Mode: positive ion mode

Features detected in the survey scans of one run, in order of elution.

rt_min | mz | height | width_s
0.92 | 322.076 | 1.3e4 | 5
0.92 | 189.520 | 8.4e3 | 6
0.92 | 173.029 | 5.9e3 | 3
0.92 | 304.065 | 5.5e3 | 5
0.92 | 240.972 | 3.7e3 | 2
0.92 | 132.101 | 1.8e4 | 3
0.92 | 216.053 | 1.6e4 | 3
0.92 | 86.096 | 1.5e4 | 3
0.92 | 180.517 | 7.4e3 | 6
0.94 | 218.977 | 3.1e3 | 2
0.96 | 236.070 | 1.6e4 | 10
0.96 | 257.975 | 3.9e3 | 4
0.97 | 118.122 | 4.0e3 | 5
0.97 | 233.112 | 4.0e3 | 2
0.98 | 275.569 | 3.7e3 | 2
1.00 | 234.062 | 6.9e3 | 4
1.00 | 200.075 | 5.8e3 | 4
1.00 | 301.143 | 1.3e4 | 3
1.00 | 347.148 | 1.3e4 | 3
1.00 | 432.238 | 1.0e4 | 2
1.00 | 319.153 | 8.5e3 | 3
1.00 | 234.065 | 7.2e3 | 4
1.00 | 470.186 | 7.0e3 | 3
1.00 | 399.109 | 6.4e3 | 3
1.00 | 233.043 | 6.3e3 | 3
1.00 | 275.090 | 5.6e3 | 4
1.00 | 364.139 | 4.4e3 | 3
1.00 | 360.182 | 3.4e3 | 2
1.01 | 300.005 | 6.0e3 | 5
1.02 | 88.952 | 2.1e4 | 1
1.02 | 276.069 | 1.5e4 | 2
1.02 | 198.941 | 1.4e4 | 1
1.02 | 77.039 | 1.4e4 | 2
1.02 | 88.022 | 1.2e4 | 2
1.02 | 194.154 | 1.1e4 | 23
1.02 | 443.054 | 8.6e3 | 3
1.02 | 231.909 | 7.8e3 | 2
1.02 | 91.053 | 6.3e3 | 2
1.02 | 432.553 | 4.0e3 | 1
1.03 | 651.106 | 2.0e4 | 5
1.03 | 385.128 | 1.3e4 | 6
1.04 | 635.136 | 8.8e3 | 5
1.04 | 170.065 | 5.6e3 | 7
1.04 | 318.069 | 1.2e4 | 4
1.04 | 353.016 | 5.5e3 | 4
1.04 | 217.707 | 5.2e3 | 6
1.04 | 267.056 | 4.5e3 | 4
1.04 | 409.082 | 3.8e3 | 4
1.05 | 327.056 | 1.5e4 | 6
1.05 | 337.042 | 1.2e4 | 4
1.05 | 355.074 | 1.1e4 | 4
1.05 | 130.050 | 1.1e4 | 5
1.05 | 275.569 | 7.6e3 | 4
1.05 | 538.125 | 7.0e3 | 4
1.05 | 334.044 | 5.8e3 | 5
1.05 | 319.066 | 4.8e3 | 3
1.05 | 412.988 | 3.9e3 | 5
1.05 | 269.566 | 3.8e3 | 3
1.05 | 298.570 | 9.8e3 | 4
1.05 | 338.039 | 4.3e3 | 4
1.05 | 357.076 | 3.2e3 | 40
1.05 | 242.562 | 3.1e3 | 6
1.06 | 394.015 | 3.4e3 | 4
1.06 | 218.974 | 3.5e3 | 2
1.08 | 127.048 | 4.0e3 | 2
1.09 | 241.156 | 3.9e3 | 6
1.11 | 189.007 | 9.1e3 | 3
1.12 | 271.154 | 6.1e3 | 7
1.12 | 257.979 | 4.8e3 | 11
1.13 | 241.153 | 3.9e3 | 4
1.13 | 126.989 | 3.8e3 | 32
1.14 | 241.976 | 3.0e3 | 5
1.15 | 236.999 | 3.3e3 | 3
1.16 | 257.975 | 4.9e3 | 4
1.16 | 311.122 | 3.8e3 | 5
1.16 | 184.003 | 4.1e3 | 9
1.16 | 272.936 | 4.0e3 | 5
1.16 | 218.977 | 3.9e3 | 6
1.17 | 241.156 | 3.4e3 | 3
1.18 | 485.197 | 7.3e3 | 7
1.18 | 130.966 | 1.3e4 | 81
1.18 | 242.151 | 3.1e3 | 7
1.20 | 218.974 | 3.9e3 | 8
1.22 | 154.990 | 5.9e3 | 172
1.24 | 279.096 | 4.8e3 | 6
1.24 | 158.961 | 6.2e3 | 29
1.24 | 129.979 | 3.5e3 | 12
1.26 | 290.086 | 7.6e3 | 5
1.26 | 236.999 | 3.2e3 | 6
1.26 | 136.062 | 1.4e4 | 5
1.26 | 257.069 | 5.2e3 | 3
1.26 | 185.116 | 4.8e3 | 6
1.27 | 184.005 | 4.3e3 | 3
1.27 | 239.966 | 3.6e3 | 5
1.28 | 112.006 | 3.9e3 | 69
1.28 | 348.069 | 1.1e4 | 6
1.29 | 182.985 | 3.6e3 | 53
1.29 | 145.001 | 3.2e3 | 21
1.30 | 279.092 | 5.1e3 | 22
1.31 | 257.975 | 5.5e3 | 4
1.32 | 289.927 | 3.3e3 | 52
1.34 | 220.023 | 5.2e3 | 26
1.34 | 226.154 | 3.7e3 | 6
1.34 | 239.969 | 3.2e3 | 4
1.35 | 139.987 | 4.4e3 | 64
1.36 | 218.974 | 4.1e3 | 38
1.36 | 185.116 | 4.8e3 | 3
1.38 | 257.979 | 5.5e3 | 9
1.38 | 272.933 | 4.9e3 | 39
1.39 | 239.966 | 3.4e3 | 6
1.39 | 185.559 | 3.1e3 | 29
1.40 | 218.977 | 3.9e3 | 3
1.41 | 257.975 | 5.3e3 | 2
1.44 | 257.979 | 4.6e3 | 3
1.45 | 308.046 | 9.8e3 | 10
1.46 | 322.054 | 6.4e3 | 9
1.46 | 368.052 | 5.1e3 | 6
1.47 | 309.043 | 6.5e3 | 10
1.47 | 482.998 | 6.4e3 | 6
1.47 | 135.030 | 8.8e3 | 6
1.47 | 429.068 | 6.7e3 | 7
1.47 | 229.152 | 6.4e3 | 7
1.47 | 388.041 | 6.0e3 | 7
1.47 | 205.021 | 5.4e3 | 6
1.47 | 369.011 | 4.8e3 | 7
1.47 | 216.017 | 4.6e3 | 3
1.48 | 371.051 | 1.8e4 | 7
1.48 | 159.027 | 1.6e4 | 9
1.48 | 193.003 | 9.4e3 | 7
1.48 | 412.076 | 8.3e3 | 7
1.48 | 237.989 | 7.5e3 | 7
1.48 | 621.120 | 7.4e3 | 5
1.48 | 422.102 | 6.9e3 | 3
1.48 | 222.040 | 6.1e3 | 5
1.48 | 499.989 | 3.2e3 | 4
1.48 | 119.035 | 1.5e4 | 7
1.48 | 638.111 | 7.9e3 | 4
1.48 | 154.021 | 7.7e3 | 6
1.48 | 370.028 | 7.3e3 | 7
1.48 | 337.061 | 5.9e3 | 7
1.49 | 293.073 | 4.2e3 | 9
1.52 | 88.953 | 2.2e4 | 1
1.52 | 141.001 | 1.8e4 | 1
1.52 | 198.941 | 1.4e4 | 1
1.52 | 77.039 | 1.3e4 | 1
1.52 | 88.022 | 1.1e4 | 1
1.52 | 188.920 | 9.7e3 | 2
1.52 | 163.027 | 9.0e3 | 1
1.52 | 151.035 | 8.5e3 | 23
1.52 | 220.876 | 7.8e3 | 3
1.52 | 100.112 | 7.6e3 | 2
1.52 | 280.096 | 7.1e3 | 2
1.52 | 101.949 | 3.6e3 | 22
1.52 | 467.024 | 3.5e3 | 1
1.52 | 428.005 | 3.4e3 | 3
1.53 | 145.001 | 3.1e3 | 10
1.54 | 257.979 | 5.4e3 | 9
1.56 | 231.907 | 4.5e3 | 2
1.56 | 316.052 | 5.6e3 | 77
1.57 | 165.046 | 6.3e3 | 21
1.57 | 130.016 | 3.1e3 | 10
1.58 | 236.073 | 2.3e4 | 15
1.59 | 236.999 | 3.2e3 | 4
1.61 | 231.910 | 4.1e3 | 2
1.61 | 239.969 | 3.2e3 | 5
1.61 | 272.936 | 4.4e3 | 2
1.63 | 130.015 | 3.1e3 | 1
1.65 | 274.965 | 3.0e3 | 7
1.66 | 215.092 | 7.0e3 | 90
1.66 | 239.966 | 3.3e3 | 3
1.66 | 235.049 | 3.1e3 | 5
1.67 | 158.027 | 2.2e4 | 146
1.68 | 236.070 | 2.2e4 | 14
1.68 | 231.907 | 4.1e3 | 7
1.69 | 236.999 | 3.2e3 | 5
1.69 | 158.961 | 6.0e3 | 9
1.70 | 306.060 | 4.7e3 | 5
1.70 | 273.955 | 1.2e4 | 51
1.70 | 290.086 | 7.9e3 | 5
1.71 | 185.559 | 3.3e3 | 20
1.71 | 130.016 | 3.3e3 | 8
1.72 | 159.968 | 9.0e3 | 76
1.72 | 203.034 | 8.3e3 | 50
1.72 | 257.979 | 6.4e3 | 7
1.72 | 220.023 | 6.1e3 | 22
1.72 | 139.987 | 4.5e3 | 68
1.72 | 187.055 | 5.5e3 | 51
1.72 | 272.933 | 4.4e3 | 7
1.73 | 118.123 | 8.1e3 | 24
1.74 | 128.019 | 1.9e4 | 77
1.74 | 160.987 | 1.2e4 | 25
1.75 | 79.018 | 6.3e3 | 51
1.76 | 272.936 | 4.9e3 | 7
1.76 | 334.027 | 3.8e3 | 3
1.76 | 112.050 | 3.4e3 | 1
1.77 | 291.052 | 2.0e4 | 2
1.77 | 293.074 | 3.7e3 | 4
1.77 | 262.163 | 3.2e3 | 3
1.77 | 159.027 | 1.1e4 | 4
1.77 | 134.117 | 1.0e4 | 8
